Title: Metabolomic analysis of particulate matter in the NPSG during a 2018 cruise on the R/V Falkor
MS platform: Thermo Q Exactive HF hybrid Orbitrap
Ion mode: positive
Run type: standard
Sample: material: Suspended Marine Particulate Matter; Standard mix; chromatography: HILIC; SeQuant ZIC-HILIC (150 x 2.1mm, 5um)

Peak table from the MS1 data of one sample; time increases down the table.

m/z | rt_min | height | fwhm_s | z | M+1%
289.164 | 5.98 | 4.9e4 | 6 | - | -
141.066 | 5.98 | 4.7e4 | 7 | - | -
137.108 | 5.98 | 4.1e4 | 9 | - | -
153.077 | 5.99 | 1.2e5 | 13 | - | -
152.107 | 5.99 | 1.0e5 | 190 | - | -
199.181 | 5.99 | 7.1e4 | 15 | - | -
214.144 | 5.99 | 6.8e4 | 4 | - | -
132.066 | 5.99 | 6.6e4 | 5 | - | -
184.097 | 5.99 | 6.2e4 | 19 | - | -
167.093 | 5.99 | 6.1e4 | 57 | - | -
138.103 | 5.99 | 5.7e4 | 10 | - | -
189.113 | 5.99 | 5.7e4 | 6 | - | -
225.123 | 5.99 | 5.4e4 | 23 | - | -
338.160 | 5.99 | 4.2e4 | 8 | - | -
294.155 | 6.01 | 8.5e4 | 301 | - | -
274.274 | 6.01 | 8.4e4 | 260 | - | -
126.704 | 6.01 | 8.3e4 | 6 | - | -
352.036 | 6.01 | 8.2e4 | 43 | - | -
111.745 | 6.01 | 6.9e4 | 6 | - | -
216.124 | 6.01 | 6.4e4 | 12 | - | -
268.104 | 6.01 | 5.5e4 | 8 | - | -
135.067 | 6.03 | 8.4e4 | 41 | - | -
147.081 | 6.04 | 7.4e4 | 10 | - | -
247.167 | 6.06 | 1.1e5 | 226 | - | -
324.165 | 6.06 | 7.7e4 | 6 | - | -
148.087 | 6.06 | 5.0e4 | 8 | - | -
267.122 | 6.06 | 4.6e4 | 11 | - | -
240.142 | 6.07 | 8.2e4 | 265 | - | -
187.144 | 6.07 | 6.7e4 | 108 | - | -
224.128 | 6.07 | 6.6e4 | 67 | - | -
337.205 | 6.07 | 6.0e4 | 34 | - | -
158.081 | 6.08 | 5.6e4 | 18 | - | -
466.265 | 6.08 | 5.3e4 | 12 | - | -
90.055 | 6.08 | 4.7e4 | 12 | - | -
410.239 | 6.10 | 1.0e5 | 36 | - | -
308.047 | 6.10 | 7.1e4 | 32 | - | -
244.118 | 6.10 | 6.5e4 | 58 | - | -
278.212 | 6.10 | 6.4e4 | 41 | - | -
450.270 | 6.10 | 6.3e4 | 26 | - | -
290.269 | 6.10 | 6.3e4 | 73 | - | -
286.165 | 6.10 | 5.8e4 | 10 | - | -
136.076 | 6.10 | 5.7e4 | 7 | - | -
154.123 | 6.10 | 5.4e4 | 28 | - | -
404.264 | 6.10 | 5.3e4 | 10 | - | -
103.956 | 6.11 | 1.2e5 | 282 | - | -
244.154 | 6.11 | 1.1e5 | 431 | - | -
265.052 | 6.11 | 9.6e4 | 69 | - | -
275.149 | 6.11 | 7.8e4 | 64 | - | -
207.138 | 6.11 | 7.2e4 | 88 | - | -
185.154 | 6.11 | 7.0e4 | 15 | - | -
228.131 | 6.11 | 6.8e4 | 232 | - | -
331.175 | 6.11 | 6.7e4 | 87 | - | -
163.098 | 6.11 | 6.2e4 | 12 | - | -
159.117 | 6.11 | 5.9e4 | 21 | - | -
138.099 | 6.11 | 5.9e4 | 12 | - | -
304.212 | 6.11 | 5.8e4 | 12 | - | -
338.217 | 6.13 | 1.2e5 | 259 | - | -
142.123 | 6.13 | 6.9e4 | 7 | - | -
434.238 | 6.13 | 6.9e4 | 7 | - | -
141.054 | 6.13 | 6.7e4 | 25 | - | -
193.086 | 6.13 | 4.8e4 | 9 | - | -
196.097 | 6.14 | 7.5e4 | 221 | - | -
206.103 | 6.14 | 6.7e4 | 12 | - | -
219.174 | 6.14 | 6.1e4 | 19 | - | -
116.118 | 6.14 | 5.0e4 | 6 | - | -
308.207 | 6.16 | 6.8e4 | 55 | - | -
354.212 | 6.16 | 5.9e4 | 15 | - | -
206.078 | 6.16 | 5.7e4 | 6 | - | -
237.112 | 6.16 | 5.7e4 | 11 | - | -
315.301 | 6.17 | 7.0e4 | 27 | - | -
317.159 | 6.17 | 6.7e4 | 15 | - | -
279.159 | 6.17 | 6.3e4 | 5 | - | -
243.207 | 6.17 | 5.7e4 | 19 | - | -
228.159 | 6.17 | 5.4e4 | 6 | - | -
129.066 | 6.19 | 9.7e4 | 107 | - | -
251.164 | 6.19 | 8.6e4 | 48 | - | -
127.112 | 6.19 | 7.2e4 | 98 | - | -
207.102 | 6.19 | 6.8e4 | 202 | - | -
115.948 | 6.19 | 5.7e4 | 9 | - | -
360.238 | 6.19 | 5.5e4 | 11 | - | -
357.099 | 6.21 | 7.0e4 | 57 | - | -
161.133 | 6.21 | 6.8e4 | 16 | - | -
196.133 | 6.21 | 6.7e4 | 20 | - | -
259.154 | 6.21 | 5.3e4 | 5 | - | -
100.937 | 6.22 | 7.8e4 | 19 | - | -
218.103 | 6.22 | 6.3e4 | 37 | - | -
398.238 | 6.22 | 5.8e4 | 12 | - | -
179.625 | 6.24 | 6.6e4 | 12 | - | -
178.388 | 6.24 | 6.3e4 | 12 | - | -
137.133 | 6.24 | 4.9e4 | 9 | - | -
163.981 | 6.25 | 8.9e4 | 20 | - | -
213.160 | 6.25 | 6.9e4 | 11 | - | -
288.144 | 6.25 | 4.5e4 | 6 | - | -
73.065 | 6.27 | 7.1e4 | 229 | - | -
396.223 | 6.27 | 6.7e4 | 63 | - | -
309.041 | 6.27 | 6.3e4 | 15 | - | -
198.149 | 6.27 | 5.7e4 | 27 | - | -
225.123 | 6.28 | 5.6e4 | 6 | - | -
244.191 | 6.28 | 5.2e4 | 12 | - | -
335.189 | 6.28 | 4.5e4 | 9 | - | -
329.158 | 6.30 | 5.6e4 | 9 | - | -
408.259 | 6.30 | 5.4e4 | 16 | - | -
227.091 | 6.30 | 5.3e4 | 10 | - | -
147.984 | 6.30 | 5.1e4 | 14 | - | -
166.123 | 6.30 | 5.1e4 | 15 | - | -
221.117 | 6.31 | 6.9e4 | 60 | - | -
219.174 | 6.31 | 6.9e4 | 24 | - | -
338.181 | 6.31 | 6.7e4 | 28 | - | -
378.249 | 6.31 | 6.5e4 | 36 | - | -
149.133 | 6.31 | 6.1e4 | 27 | - | -
151.098 | 6.31 | 5.5e4 | 27 | - | -
159.117 | 6.31 | 5.3e4 | 9 | - | -
83.086 | 6.31 | 4.9e4 | 7 | - | -
221.154 | 6.31 | 4.8e4 | 10 | - | -
259.118 | 6.33 | 7.5e4 | 334 | - | -
580.040 | 6.33 | 7.0e4 | 14 | - | -
147.081 | 6.33 | 6.6e4 | 63 | - | -
192.102 | 6.33 | 6.1e4 | 12 | - | -
96.089 | 6.33 | 6.0e4 | 37 | - | -
424.254 | 6.33 | 6.0e4 | 32 | - | -
214.144 | 6.33 | 5.7e4 | 10 | - | -
84.056 | 6.34 | 6.1e4 | 84 | - | -
108.081 | 6.36 | 6.0e4 | 12 | - | -
216.123 | 6.36 | 5.7e4 | 13 | - | -
124.037 | 6.36 | 5.0e4 | 17 | - | -
99.092 | 6.36 | 4.9e4 | 11 | - | -
173.081 | 6.37 | 8.8e4 | 100 | - | -
392.288 | 6.37 | 6.4e4 | 40 | - | -
185.154 | 6.37 | 6.3e4 | 88 | - | -
434.238 | 6.37 | 6.1e4 | 20 | - | -
271.117 | 6.37 | 4.9e4 | 11 | - | -
434.082 | 6.39 | 9.9e4 | 23 | - | -
224.128 | 6.39 | 7.7e4 | 43 | - | -
202.108 | 6.39 | 7.6e4 | 331 | - | -
163.098 | 6.39 | 5.4e4 | 8 | - | -
116.119 | 6.40 | 5.9e4 | 16 | - | -
264.018 | 6.40 | 5.5e4 | 34 | - | -
346.186 | 6.40 | 5.0e4 | 12 | - | -
126.091 | 6.40 | 4.6e4 | 16 | - | -
318.155 | 6.42 | 8.1e4 | 183 | - | -
203.092 | 6.42 | 7.6e4 | 229 | - | -
438.270 | 6.42 | 6.5e4 | 38 | - | -
390.249 | 6.42 | 5.9e4 | 9 | - | -
284.295 | 6.42 | 5.7e4 | 15 | - | -
155.982 | 6.42 | 5.0e4 | 9 | - | -
95.050 | 6.43 | 1.2e5 | 39 | - | -
239.164 | 6.43 | 7.2e4 | 75 | - | -
316.175 | 6.43 | 6.9e4 | 54 | - | -
117.055 | 6.43 | 6.4e4 | 20 | - | -
243.207 | 6.43 | 6.3e4 | 21 | - | -
264.181 | 6.43 | 6.3e4 | 21 | - | -
289.164 | 6.43 | 6.2e4 | 19 | - | -
157.170 | 6.43 | 6.1e4 | 74 | - | -
279.159 | 6.43 | 6.0e4 | 31 | - | -
331.175 | 6.43 | 5.7e4 | 29 | - | -
184.097 | 6.43 | 5.4e4 | 9 | - | -
299.185 | 6.43 | 4.8e4 | 12 | - | -
304.212 | 6.45 | 6.0e4 | 31 | - | -
376.197 | 6.45 | 5.4e4 | 27 | - | -
150.027 | 6.45 | 4.4e4 | 11 | - | -
294.191 | 6.46 | 7.4e4 | 319 | - | -
140.079 | 6.48 | 5.2e4 | 6 | - | -
137.060 | 6.49 | 7.8e4 | 53 | - | -
225.123 | 6.49 | 5.5e4 | 6 | - | -
193.086 | 6.49 | 5.0e4 | 15 | - | -
228.160 | 6.49 | 4.9e4 | 6 | - | -
216.123 | 6.51 | 5.5e4 | 40 | - | -
278.212 | 6.51 | 5.2e4 | 41 | - | -
161.133 | 6.51 | 5.0e4 | 14 | - | -
214.144 | 6.51 | 4.9e4 | 7 | - | -
106.066 | 6.54 | 6.2e4 | 36 | - | -
244.191 | 6.54 | 5.4e4 | 8 | - | -
290.269 | 6.54 | 4.8e4 | 28 | - | -
272.149 | 6.55 | 5.5e4 | 34 | - | -
308.134 | 6.55 | 5.4e4 | 6 | - | -
156.138 | 6.58 | 5.5e4 | 23 | - | -
226.108 | 6.60 | 5.2e4 | 6 | - | -
374.218 | 6.61 | 5.5e4 | 5 | - | -
196.133 | 6.61 | 5.2e4 | 11 | - | -
153.102 | 6.61 | 5.1e4 | 15 | - | -
317.160 | 6.61 | 4.7e4 | 11 | - | -
198.113 | 6.61 | 4.6e4 | 5 | - | -
199.181 | 6.63 | 5.8e4 | 11 | - | -
167.143 | 6.63 | 5.5e4 | 23 | - | -
289.165 | 6.63 | 5.0e4 | 12 | - | -
110.035 | 6.64 | 6.5e4 | 12 | - | -
167.154 | 6.64 | 5.8e4 | 41 | - | -
126.055 | 6.64 | 4.8e4 | 6 | - | -
184.097 | 6.64 | 4.6e4 | 15 | - | -
309.041 | 6.66 | 5.5e4 | 24 | - | -
240.123 | 6.66 | 4.7e4 | 15 | - | -
138.100 | 6.67 | 5.1e4 | 12 | - | -
337.205 | 6.67 | 4.2e4 | 13 | - | -
373.110 | 6.69 | 9.1e4 | 20 | - | -
119.036 | 6.69 | 5.4e4 | 9 | - | -
332.170 | 6.69 | 5.1e4 | 44 | - | -
105.066 | 6.69 | 4.8e4 | 9 | - | -
408.259 | 6.69 | 4.5e4 | 5 | - | -
362.181 | 6.69 | 4.0e4 | 11 | - | -
314.146 | 6.71 | 7.3e4 | 16 | - | -
71.050 | 6.71 | 4.9e4 | 6 | - | -
105.045 | 6.71 | 4.5e4 | 5 | - | -
227.091 | 6.71 | 4.2e4 | 6 | - | -
173.117 | 6.74 | 5.7e4 | 41 | - | -
237.987 | 6.74 | 4.9e4 | 15 | - | -
244.191 | 6.74 | 4.8e4 | 17 | - | -
106.029 | 6.75 | 6.3e4 | 20 | - | -
274.274 | 6.77 | 6.1e4 | 15 | - | -
295.191 | 6.78 | 4.9e4 | 7 | - | -
378.249 | 6.78 | 4.4e4 | 12 | - | -
381.230 | 6.78 | 4.0e4 | 7 | - | -
91.042 | 6.80 | 5.2e4 | 15 | - | -
184.105 | 6.81 | 5.8e4 | 52 | - | -
158.081 | 6.81 | 5.5e4 | 67 | - | -
143.030 | 6.81 | 4.8e4 | 5 | - | -
78.034 | 6.83 | 9.3e4 | 26 | - | -
126.078 | 6.84 | 5.3e4 | 51 | - | -
83.086 | 6.84 | 4.4e4 | 14 | - | -
319.071 | 6.86 | 8.6e4 | 12 | - | -
137.060 | 6.86 | 6.8e4 | 102 | - | -
142.123 | 6.86 | 5.6e4 | 14 | - | -
137.071 | 6.86 | 5.4e4 | 20 | - | -
73.532 | 6.87 | 1.0e5 | 94 | - | -
117.103 | 6.87 | 5.0e4 | 5 | - | -
138.100 | 6.87 | 4.3e4 | 10 | - | -
137.133 | 6.87 | 4.3e4 | 11 | - | -
136.076 | 6.89 | 4.5e4 | 25 | - | -
376.197 | 6.89 | 4.3e4 | 8 | - | -
251.164 | 6.90 | 5.5e4 | 13 | - | -
338.181 | 6.90 | 5.3e4 | 4 | - | -
314.998 | 6.90 | 5.1e4 | 5 | - | -
264.181 | 6.90 | 4.5e4 | 11 | - | -
313.044 | 6.92 | 7.5e4 | 120 | - | -
208.043 | 6.92 | 6.7e4 | 16 | - | -
187.144 | 6.92 | 5.9e4 | 26 | - | -
172.181 | 6.92 | 5.3e4 | 11 | - | -
360.238 | 6.92 | 4.1e4 | 11 | - | -
231.072 | 6.95 | 1.1e5 | 10 | - | -
190.002 | 6.95 | 7.7e4 | 13 | - | -
145.035 | 6.95 | 5.6e4 | 11 | - | -
127.024 | 6.95 | 5.3e4 | 8 | - | -
206.103 | 6.95 | 4.4e4 | 6 | - | -
272.098 | 6.96 | 6.6e4 | 5 | - | -
236.149 | 6.96 | 6.0e4 | 23 | - | -
116.119 | 6.96 | 5.5e4 | 17 | - | -
331.175 | 6.96 | 5.2e4 | 11 | - | -
188.059 | 6.96 | 4.8e4 | 5 | - | -
357.191 | 6.96 | 4.3e4 | 13 | - | -
352.233 | 7.01 | 6.1e4 | 41 | - | -
271.008 | 7.01 | 5.7e4 | 23 | - | -
161.133 | 7.01 | 4.8e4 | 25 | - | -
289.164 | 7.01 | 4.5e4 | 9 | - | -
103.087 | 7.02 | 1.2e5 | 16 | - | -
99.092 | 7.02 | 7.1e4 | 22 | - | -
136.087 | 7.02 | 6.7e4 | 49 | - | -
167.093 | 7.02 | 6.6e4 | 26 | - | -
226.108 | 7.02 | 5.6e4 | 26 | - | -
214.108 | 7.02 | 5.6e4 | 10 | - | -
107.050 | 7.02 | 4.1e4 | 8 | - | -
105.066 | 7.04 | 5.4e4 | 50 | - | -
153.102 | 7.04 | 5.3e4 | 9 | - | -
199.181 | 7.04 | 4.7e4 | 33 | - | -
355.171 | 7.05 | 1.0e5 | 20 | - | -
279.159 | 7.05 | 6.4e4 | 28 | - | -
106.066 | 7.05 | 5.6e4 | 28 | - | -
108.081 | 7.05 | 5.0e4 | 21 | - | -
308.207 | 7.05 | 4.6e4 | 7 | - | -
83.086 | 7.07 | 5.3e4 | 15 | - | -
357.114 | 7.08 | 8.2e4 | 14 | - | -
96.089 | 7.08 | 5.4e4 | 17 | - | -
339.177 | 7.10 | 6.6e4 | 22 | - | -
184.097 | 7.10 | 4.8e4 | 14 | - | -
142.123 | 7.10 | 4.5e4 | 6 | - | -
94.041 | 7.13 | 1.2e5 | 14 | - | -
153.077 | 7.13 | 6.7e4 | 53 | - | -
408.259 | 7.13 | 5.4e4 | 12 | - | -
336.165 | 7.13 | 5.4e4 | 23 | - | -
494.074 | 7.14 | 8.1e4 | 18 | - | -
307.089 | 7.14 | 7.8e4 | 12 | - | -
172.133 | 7.14 | 7.1e4 | 82 | - | -
135.067 | 7.14 | 5.4e4 | 41 | - | -
287.149 | 7.14 | 4.8e4 | 12 | - | -
245.090 | 7.16 | 5.9e4 | 9 | - | -
163.098 | 7.16 | 4.6e4 | 13 | - | -
348.115 | 7.18 | 1.1e5 | 15 | - | -
169.069 | 7.18 | 6.9e4 | 16 | - | -
105.954 | 7.18 | 5.5e4 | 10 | - | -
173.117 | 7.19 | 4.9e4 | 9 | - | -
116.002 | 7.19 | 4.5e4 | 15 | - | -
140.021 | 7.19 | 4.4e4 | 7 | - | -
73.065 | 7.21 | 5.8e4 | 11 | - | -
212.074 | 7.21 | 4.2e4 | 8 | - | -
157.097 | 7.22 | 7.6e4 | 12 | - | -
308.207 | 7.22 | 5.4e4 | 21 | - | -
227.092 | 7.22 | 5.1e4 | 18 | - | -
147.117 | 7.25 | 5.4e4 | 8 | - | -
124.004 | 7.25 | 5.1e4 | 15 | - | -
352.233 | 7.25 | 4.9e4 | 5 | - | -
96.089 | 7.25 | 4.4e4 | 8 | - | -
228.159 | 7.25 | 4.2e4 | 5 | - | -
395.142 | 7.27 | 1.0e5 | 11 | - | -
148.087 | 7.27 | 4.8e4 | 6 | - | -
316.175 | 7.28 | 6.0e4 | 19 | - | -
422.238 | 7.28 | 6.0e4 | 11 | - | -
151.098 | 7.28 | 5.9e4 | 27 | - | -
221.117 | 7.28 | 4.4e4 | 5 | - | -
206.103 | 7.28 | 4.2e4 | 14 | - | -
198.149 | 7.30 | 5.1e4 | 11 | - | -
216.123 | 7.30 | 5.1e4 | 10 | - | -
274.129 | 7.30 | 4.8e4 | 14 | - | -
140.079 | 7.30 | 3.9e4 | 9 | - | -
184.097 | 7.31 | 4.2e4 | 8 | - | -
142.123 | 7.33 | 4.7e4 | 6 | - | -
140.071 | 7.33 | 4.6e4 | 7 | - | -
167.143 | 7.36 | 5.2e4 | 12 | - | -
222.149 | 7.36 | 4.3e4 | 7 | - | -
64.016 | 7.36 | 3.9e4 | 4 | - | -
256.079 | 7.37 | 7.5e4 | 12 | - | -
285.133 | 7.37 | 5.7e4 | 28 | - | -
200.042 | 7.37 | 4.9e4 | 7 | - | -
135.030 | 7.39 | 1.1e5 | 15 | - | -
318.155 | 7.39 | 5.7e4 | 13 | - | -
186.160 | 7.40 | 1.1e5 | 56 | - | -
164.107 | 7.40 | 8.1e4 | 142 | - | -
278.211 | 7.40 | 5.7e4 | 17 | - | -
244.191 | 7.40 | 5.5e4 | 9 | - | -
167.154 | 7.40 | 5.4e4 | 17 | - | -
117.055 | 7.40 | 5.3e4 | 16 | - | -
325.202 | 7.40 | 5.2e4 | 11 | - | -
271.008 | 7.40 | 4.7e4 | 12 | - | -
121.958 | 7.40 | 4.6e4 | 6 | - | -
374.217 | 7.40 | 4.4e4 | 5 | - | -
153.102 | 7.40 | 3.9e4 | 5 | - | -
95.049 | 7.42 | 1.1e5 | 10 | - | -
251.128 | 7.42 | 6.7e4 | 52 | - | -
396.970 | 7.42 | 5.1e4 | 6 | - | -
232.191 | 7.42 | 5.1e4 | 5 | - | -
140.021 | 7.42 | 4.6e4 | 7 | - | -
175.112 | 7.43 | 4.9e4 | 8 | - | -
117.066 | 7.43 | 4.2e4 | 7 | - | -
191.107 | 7.45 | 6.0e4 | 8 | - | -
352.233 | 7.45 | 5.6e4 | 13 | - | -
73.065 | 7.46 | 4.9e4 | 9 | - | -
287.149 | 7.48 | 6.3e4 | 38 | - | -
257.102 | 7.48 | 5.2e4 | 33 | - | -
231.983 | 7.48 | 4.7e4 | 10 | - | -
147.984 | 7.49 | 6.4e4 | 106 | - | -
290.269 | 7.49 | 4.8e4 | 13 | - | -
396.037 | 7.51 | 7.4e4 | 49 | - | -
112.040 | 7.51 | 7.2e4 | 8 | - | -
332.170 | 7.51 | 4.3e4 | 4 | - | -
226.108 | 7.52 | 6.1e4 | 25 | - | -
99.092 | 7.52 | 5.6e4 | 18 | - | -
96.089 | 7.52 | 5.6e4 | 6 | - | -
136.076 | 7.52 | 5.5e4 | 22 | - | -
126.092 | 7.52 | 5.4e4 | 7 | - | -
167.093 | 7.52 | 5.3e4 | 13 | - | -
223.169 | 7.52 | 4.8e4 | 10 | - | -
159.117 | 7.52 | 4.6e4 | 13 | - | -
95.049 | 7.54 | 8.2e4 | 10 | - | -
90.055 | 7.54 | 6.9e4 | 75 | - | -
136.087 | 7.54 | 4.6e4 | 6 | - | -
120.689 | 7.55 | 6.5e4 | 7 | - | -
213.160 | 7.55 | 6.0e4 | 5 | - | -
390.212 | 7.55 | 5.2e4 | 13 | - | -
64.016 | 7.55 | 4.6e4 | 5 | - | -
154.098 | 7.55 | 4.4e4 | 4 | - | -
334.222 | 7.57 | 6.9e4 | 5 | - | -
199.133 | 7.57 | 6.8e4 | 11 | - | -
225.148 | 7.57 | 6.6e4 | 67 | - | -
274.274 | 7.57 | 6.6e4 | 38 | - | -
184.097 | 7.57 | 6.1e4 | 10 | - | -
264.181 | 7.57 | 6.0e4 | 14 | - | -
121.377 | 7.57 | 5.9e4 | 4 | - | -
218.103 | 7.57 | 5.7e4 | 54 | - | -
167.067 | 7.57 | 5.3e4 | 12 | - | -
61.011 | 7.58 | 6.9e4 | 12 | - | -
309.041 | 7.58 | 6.0e4 | 25 | - | -
95.049 | 7.60 | 1.2e5 | 9 | - | -
159.990 | 7.60 | 1.1e5 | 12 | - | -
62.019 | 7.60 | 9.8e4 | 11 | - | -
116.118 | 7.60 | 6.7e4 | 30 | - | -
103.087 | 7.60 | 6.2e4 | 12 | - | -
83.038 | 7.60 | 5.5e4 | 22 | - | -
316.176 | 7.61 | 6.6e4 | 5 | - | -
124.004 | 7.61 | 6.0e4 | 5 | - | -
228.131 | 7.61 | 5.8e4 | 16 | - | -
360.201 | 7.61 | 5.5e4 | 14 | - | -
337.205 | 7.61 | 5.2e4 | 12 | - | -
289.164 | 7.61 | 5.0e4 | 10 | - | -
120.973 | 7.61 | 4.4e4 | 6 | - | -
272.185 | 7.61 | 4.2e4 | 6 | - | -
246.134 | 7.63 | 8.2e4 | 53 | - | -
148.087 | 7.63 | 5.1e4 | 9 | - | -
105.954 | 7.63 | 4.9e4 | 7 | - | -
216.124 | 7.63 | 4.8e4 | 8 | - | -
97.040 | 7.64 | 1.2e5 | 23 | - | -
227.279 | 7.64 | 8.0e4 | 25 | - | -
153.127 | 7.64 | 7.2e4 | 30 | - | -
126.078 | 7.64 | 6.5e4 | 16 | - | -
